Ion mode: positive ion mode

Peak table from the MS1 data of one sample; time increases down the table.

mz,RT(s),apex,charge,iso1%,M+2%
547.456,959,2.5e1,-,-,-
427.275,959,2.3e1,-,-,-
730.656,959,2.1e1,-,-,-
184.986,960,6.0e1,-,-,-
140.998,960,4.3e1,-,-,-
615.361,960,3.3e1,-,-,-
661.602,960,3.2e1,-,-,-
158.963,960,1.5e1,-,-,-
664.619,960,5.2e1,-,-,-
567.531,960,5.1e1,-,-,-
927.161,960,2.0e1,-,-,-
181.120,960,1.9e1,-,-,-
676.616,961,5.1e1,-,-,-
642.546,961,4.3e1,-,-,-
228.194,961,4.1e1,-,-,-
937.511,961,3.6e1,-,-,-
559.457,961,1.9e1,-,-,-
397.269,961,5.3e1,-,-,-
609.566,961,3.7e1,-,-,-
700.610,961,3.3e1,-,-,-
310.720,961,3.3e1,-,-,-
716.638,961,2.8e1,-,-,-
681.668,961,1.6e1,-,-,-
622.573,962,8.0e1,-,-,-
389.247,962,7.9e1,-,-,-
143.963,962,5.3e1,-,-,-
642.530,962,4.9e1,-,-,-
310.812,962,4.8e1,-,-,-
413.246,962,3.9e1,-,-,-
275.264,962,3.8e1,-,-,-
546.463,962,3.3e1,-,-,-
518.441,962,2.4e1,-,-,-
559.347,962,1.7e1,-,-,-
588.512,962,5.2e1,-,-,-
901.462,962,4.7e1,-,-,-
656.557,962,3.9e1,-,-,-
651.613,962,3.9e1,-,-,-
200.160,962,3.7e1,-,-,-
673.590,962,3.1e1,-,-,-
549.487,962,2.7e1,-,-,-
626.500,962,2.0e1,-,-,-
468.423,962,1.5e1,-,-,-
621.560,963,4.5e1,-,-,-
692.649,963,3.8e1,-,-,-
633.565,963,3.8e1,-,-,-
532.459,963,3.2e1,-,-,-
706.664,963,3.0e1,-,-,-
572.461,963,2.5e1,-,-,-
611.585,963,2.5e1,-,-,-
158.968,963,1.9e1,-,-,-
568.538,964,7.3e1,-,-,-
536.482,964,5.8e1,-,-,-
602.525,964,5.2e1,-,-,-
184.984,964,4.8e1,-,-,-
630.543,964,4.6e1,-,-,-
680.628,964,3.4e1,-,-,-
537.490,964,3.3e1,-,-,-
539.493,964,3.0e1,-,-,-
684.583,964,2.9e1,-,-,-
541.511,964,2.4e1,-,-,-
813.429,964,2.2e1,-,-,-
731.667,964,1.5e1,-,-,-
592.530,964,8.0e1,-,-,-
650.609,964,6.5e1,-,-,-
441.282,964,5.0e1,-,-,-
623.586,964,3.9e1,-,-,-
647.591,964,3.7e1,-,-,-
520.459,964,3.0e1,-,-,-
141.959,964,2.0e1,-,-,-
301.136,964,1.7e1,-,-,-
519.434,964,1.5e1,-,-,-
608.557,965,7.2e1,-,-,-
562.492,965,5.9e1,-,-,-
676.614,965,5.6e1,-,-,-
660.589,965,5.4e1,-,-,-
638.611,965,5.3e1,-,-,-
526.503,965,3.9e1,-,-,-
570.536,965,3.5e1,-,-,-
575.494,965,3.0e1,-,-,-
513.490,965,2.4e1,-,-,-
691.646,965,2.1e1,-,-,-
528.514,965,1.9e1,-,-,-
129.991,965,1.8e1,-,-,-
470.440,965,1.7e1,-,-,-
703.625,965,1.5e1,-,-,-
582.552,965,7.0e1,-,-,-
574.493,965,4.5e1,-,-,-
498.456,965,3.3e1,-,-,-
494.442,965,2.7e1,-,-,-
492.402,965,1.6e1,-,-,-
648.590,966,6.9e1,-,-,-
522.469,966,4.9e1,1,52,-
621.574,966,4.3e1,-,-,-
512.482,966,4.2e1,-,-,-
689.604,966,2.2e1,-,-,-
554.524,966,7.2e1,-,-,-
674.609,966,5.3e1,-,-,-
645.564,966,3.3e1,-,-,-
556.533,966,2.9e1,-,-,-
243.881,966,2.7e1,-,-,-
186.976,966,2.4e1,-,-,-
742.658,966,1.8e1,-,-,-
662.606,967,6.2e1,-,-,-
524.487,967,5.3e1,-,-,-
593.534,967,4.9e1,-,-,-
688.627,967,4.0e1,-,-,-
665.625,967,3.5e1,-,-,-
657.543,967,1.8e1,-,-,-
623.572,967,3.4e1,-,-,-
547.460,967,2.5e1,-,-,-
113.018,967,1.8e1,-,-,-
605.529,968,5.6e1,-,-,-
540.503,968,4.8e1,-,-,-
586.489,968,4.0e1,-,-,-
569.538,968,3.4e1,-,-,-
756.496,968,2.8e1,-,-,-
506.425,968,2.1e1,-,-,-
730.648,968,1.7e1,-,-,-
590.516,968,7.7e1,-,-,-
579.533,968,4.5e1,-,-,-
690.635,968,3.6e1,-,-,-
670.573,968,3.5e1,-,-,-
720.670,968,3.4e1,-,-,-
542.518,968,2.8e1,-,-,-
457.294,968,2.0e1,-,-,-
604.541,969,7.7e1,-,-,-
636.587,969,7.3e1,1,48,-
576.508,969,7.0e1,-,-,-
601.500,969,3.2e1,-,-,-
535.460,969,2.7e1,-,-,-
618.556,969,7.6e1,-,-,-
664.616,969,6.2e1,-,-,-
643.550,969,2.2e1,-,-,-
484.450,969,2.0e1,-,-,-
144.987,970,6.5e1,-,-,-
674.596,970,4.9e1,-,-,-
628.542,970,4.4e1,-,-,-
611.567,970,3.1e1,-,-,-
525.495,970,2.5e1,-,-,-
158.966,970,2.0e1,-,-,-
728.637,970,2.0e1,-,-,-
616.535,970,6.9e1,-,-,-
646.578,970,6.2e1,-,-,-
638.602,970,5.6e1,-,-,-
441.289,970,5.2e1,-,-,-
658.573,970,5.1e1,-,-,-
591.517,970,4.9e1,-,-,-
656.561,970,3.7e1,-,-,-
718.639,970,3.1e1,-,-,-
556.435,970,2.0e1,-,-,-
602.362,970,1.7e1,-,-,-
622.582,971,6.8e1,-,-,-
268.224,971,4.6e1,-,-,-
600.369,971,4.4e1,-,-,-
614.536,971,3.8e1,-,-,-
240.227,971,2.5e1,-,-,-
182.189,971,2.2e1,-,-,-
601.362,971,2.2e1,-,-,-
250.171,971,5.6e1,-,-,-
143.958,971,3.3e1,-,-,-
546.461,971,3.2e1,-,-,-
146.979,971,2.9e1,-,-,-
549.483,971,2.8e1,-,-,-
673.583,971,2.2e1,-,-,-
223.984,971,2.1e1,-,-,-
141.960,971,1.8e1,-,-,-
511.470,971,1.8e1,-,-,-
669.553,971,1.6e1,-,-,-
507.425,971,1.5e1,-,-,-
610.578,972,6.4e1,-,-,-
624.591,972,5.5e1,-,-,-
522.460,972,3.7e1,-,-,-
633.565,972,3.3e1,-,-,-
675.604,972,2.6e1,-,-,-
679.621,972,2.4e1,-,-,-
103.961,972,2.0e1,-,-,-
102.096,972,1.8e1,-,-,-
634.577,972,7.8e1,1,54,-
579.522,972,4.5e1,-,-,-
702.637,972,3.6e1,-,-,-
508.446,972,3.2e1,-,-,-
782.518,972,2.5e1,-,-,-
650.615,973,6.2e1,1,49,-
595.552,973,5.6e1,-,-,-
676.612,973,5.1e1,-,-,-
548.479,973,4.9e1,-,-,-
644.571,973,4.6e1,-,-,-
682.568,973,2.8e1,-,-,-
728.648,973,2.4e1,-,-,-
528.519,973,1.9e1,-,-,-
510.467,973,3.6e1,-,-,-
716.642,973,2.7e1,-,-,-
684.584,973,2.7e1,-,-,-
562.325,973,2.4e1,-,-,-
693.657,973,2.0e1,-,-,-
578.527,974,7.9e1,-,-,-
630.544,974,6.1e1,-,-,-
536.481,974,5.7e1,1,43,-
588.504,974,4.7e1,-,-,-
704.644,974,4.2e1,-,-,-
577.502,974,3.7e1,-,-,-
628.530,974,3.7e1,-,-,-
560.473,974,3.7e1,-,-,-
226.947,974,2.9e1,-,-,-
482.436,974,2.1e1,-,-,-
545.428,974,2.0e1,-,-,-
568.386,974,1.8e1,-,-,-
399.280,974,1.7e1,-,-,-
618.543,974,7.2e1,-,-,-
550.491,974,7.1e1,-,-,-
574.491,974,4.9e1,-,-,-
605.538,974,4.8e1,-,-,-
506.438,974,2.9e1,-,-,-
538.492,975,7.2e1,-,-,-
553.512,975,4.4e1,-,-,-
603.520,975,4.2e1,-,-,-
635.570,975,4.0e1,-,-,-
229.136,975,3.5e1,-,-,-
622.573,975,7.7e1,-,-,-
634.106,975,5.4e1,-,-,-
617.531,975,4.3e1,-,-,-
621.568,975,4.2e1,-,-,-
534.464,975,3.6e1,-,-,-
720.655,975,2.8e1,-,-,-
687.601,975,2.0e1,-,-,-
136.022,975,1.7e1,-,-,-
672.591,976,4.8e1,-,-,-
635.106,976,3.6e1,-,-,-
631.557,976,3.1e1,-,-,-
620.552,976,7.5e1,-,-,-
593.531,976,5.7e1,-,-,-
644.559,976,5.4e1,1,57,-
663.604,976,4.5e1,-,-,-
512.484,976,3.6e1,-,-,-
146.982,976,3.6e1,-,-,-
698.588,976,2.7e1,-,-,-
587.460,976,2.7e1,-,-,-
182.192,976,2.3e1,-,-,-
215.124,976,2.2e1,-,-,-
780.477,976,2.0e1,-,-,-
609.576,977,4.4e1,-,-,-
522.467,977,4.1e1,-,-,-
619.543,977,5.2e1,-,-,-
690.626,977,4.8e1,-,-,-
692.645,977,4.1e1,-,-,-
642.544,977,3.9e1,-,-,-
525.481,977,3.0e1,-,-,-
581.543,978,5.0e1,-,-,-
567.539,978,4.0e1,-,-,-
552.504,978,6.9e1,-,-,-
648.596,978,6.4e1,-,-,-
652.625,978,4.4e1,-,-,-
674.608,978,4.2e1,-,-,-
184.982,978,4.1e1,-,-,-
688.618,978,3.8e1,-,-,-
273.158,978,3.5e1,-,-,-
569.549,978,2.9e1,-,-,-
102.091,978,2.2e1,-,-,-
470.428,978,1.7e1,-,-,-
497.459,978,1.7e1,-,-,-
250.168,978,1.5e1,-,-,-
618.547,979,7.9e1,-,-,-
632.564,979,7.9e1,-,-,-
607.246,979,6.1e1,-,-,-
650.602,979,5.4e1,-,-,-
569.530,979,3.5e1,-,-,-
338.323,979,3.1e1,-,-,-
643.548,979,2.5e1,-,-,-
714.629,979,1.8e1,-,-,-
553.505,979,4.0e1,-,-,-
158.966,979,2.9e1,-,-,-
520.450,979,2.8e1,-,-,-
229.132,979,2.7e1,-,-,-
515.323,979,2.0e1,-,-,-
591.530,980,5.3e1,-,-,-
628.534,980,4.1e1,-,-,-
560.475,980,3.7e1,-,-,-
597.561,980,3.5e1,-,-,-
684.586,980,2.8e1,-,-,-
639.610,980,2.5e1,-,-,-
511.460,980,2.3e1,-,-,-
500.491,980,1.5e1,-,-,-
524.481,980,4.8e1,-,-,-
630.552,980,4.7e1,-,-,-
546.461,980,3.4e1,-,-,-
508.457,980,2.8e1,-,-,-
419.299,980,1.6e1,-,-,-
443.317,980,1.5e1,-,-,-
602.520,981,5.5e1,-,-,-
526.507,981,4.3e1,-,-,-
567.529,981,4.0e1,-,-,-
643.531,981,2.6e1,-,-,-
144.984,981,7.1e1,-,-,-
691.625,981,3.0e1,-,-,-
556.540,981,2.8e1,-,-,-
544.443,981,1.6e1,-,-,-
580.530,982,8.0e1,-,-,-
538.496,982,6.0e1,1,49,-
633.575,982,4.1e1,-,-,-
881.534,982,3.5e1,-,-,-
598.460,982,2.0e1,-,-,-
485.316,982,1.7e1,-,-,-
540.506,982,5.4e1,-,-,-
579.512,982,4.7e1,-,-,-
563.493,982,3.3e1,-,-,-
184.990,982,3.0e1,-,-,-
547.460,982,2.6e1,-,-,-
143.963,982,2.3e1,-,-,-
383.251,982,1.7e1,-,-,-
639.159,983,5.1e1,-,-,-
143.959,983,2.7e1,-,-,-
498.457,983,2.6e1,-,-,-
641.533,983,2.2e1,-,-,-
443.307,983,1.6e1,-,-,-
578.517,983,7.5e1,-,-,-
632.570,983,7.1e1,-,-,-
610.570,983,6.4e1,-,-,-
607.544,983,5.7e1,-,-,-
534.458,983,4.4e1,-,-,-
670.579,983,3.2e1,-,-,-
702.640,983,3.1e1,-,-,-
586.482,983,3.1e1,-,-,-
144.984,984,7.4e1,-,-,-
638.172,984,6.1e1,-,-,-
678.631,984,5.5e1,-,-,-
702.622,984,3.2e1,-,-,-
682.592,984,2.6e1,-,-,-
226.946,984,2.3e1,-,-,-
492.415,984,2.0e1,-,-,-
712.615,984,1.8e1,-,-,-
618.552,984,7.4e1,-,-,-
568.537,984,7.1e1,-,-,-
616.094,984,4.4e1,-,-,-
510.460,984,3.8e1,-,-,-
506.433,984,2.6e1,-,-,-
627.146,984,2.3e1,-,-,-
781.483,984,1.8e1,-,-,-
552.509,985,7.3e1,-,-,-
579.527,985,4.3e1,-,-,-
576.497,985,6.9e1,-,-,-
662.599,985,5.4e1,-,-,-
605.543,985,5.1e1,-,-,-
336.308,985,3.9e1,-,-,-
441.280,985,3.2e1,-,-,-
661.590,985,3.0e1,-,-,-
494.435,985,2.4e1,-,-,-
550.486,986,6.1e1,-,-,-
595.551,986,5.0e1,-,-,-
548.484,986,4.9e1,-,-,-
551.498,986,4.4e1,-,-,-
413.251,986,3.2e1,-,-,-
640.167,986,2.8e1,-,-,-
184.980,986,2.7e1,-,-,-
471.308,986,2.6e1,-,-,-
614.131,986,4.9e1,-,-,-
704.635,986,4.5e1,-,-,-
540.515,986,4.4e1,-,-,-
692.646,986,3.8e1,-,-,-
714.617,986,3.2e1,-,-,-
569.534,986,3.1e1,-,-,-
170.096,986,1.6e1,-,-,-
754.651,986,1.6e1,-,-,-
566.520,987,7.2e1,-,-,-
625.153,987,6.0e1,-,-,-
616.103,987,5.5e1,-,-,-
538.491,987,5.2e1,-,-,-
647.567,987,3.9e1,-,-,-
617.525,987,3.8e1,-,-,-
613.491,987,3.7e1,-,-,-
571.439,987,1.6e1,-,-,-
577.510,987,3.7e1,-,-,-
617.092,987,3.2e1,-,-,-
129.992,987,2.4e1,-,-,-
182.189,987,2.0e1,-,-,-
937.512,987,1.6e1,-,-,-
634.581,988,6.9e1,-,-,-
749.472,988,6.3e1,-,-,-
616.536,988,5.4e1,-,-,-
536.477,988,4.8e1,-,-,-
522.465,988,4.3e1,-,-,-
718.655,988,2.9e1,-,-,-
663.622,988,2.7e1,-,-,-
498.469,988,2.1e1,-,-,-
713.594,988,2.1e1,-,-,-
620.568,988,7.4e1,-,-,-
604.530,988,7.3e1,-,-,-
632.560,988,5.8e1,-,-,-
664.609,988,4.9e1,-,-,-
626.158,988,4.5e1,-,-,-
526.501,988,3.8e1,-,-,-
688.615,988,3.3e1,-,-,-
496.456,988,2.3e1,-,-,-
500.478,988,1.8e1,-,-,-
185.111,988,1.5e1,-,-,-
674.597,989,5.9e1,-,-,-
660.585,989,5.2e1,-,-,-
602.509,989,5.1e1,-,-,-
649.589,989,4.1e1,-,-,-
689.611,989,3.3e1,-,-,-
563.497,989,3.7e1,-,-,-
